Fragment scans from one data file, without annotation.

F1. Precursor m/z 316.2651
103.0543	15
105.0699	22
107.0855	17
109.0655	15
110.0676	24
119.0857	22
135.1174	22
161.1322	34
161.1336	19
169.1010	15
173.1329	15
191.1441	18
205.1570	14
216.1848	17
223.1496	16
281.2269	48
299.2370	47
316.2646	100
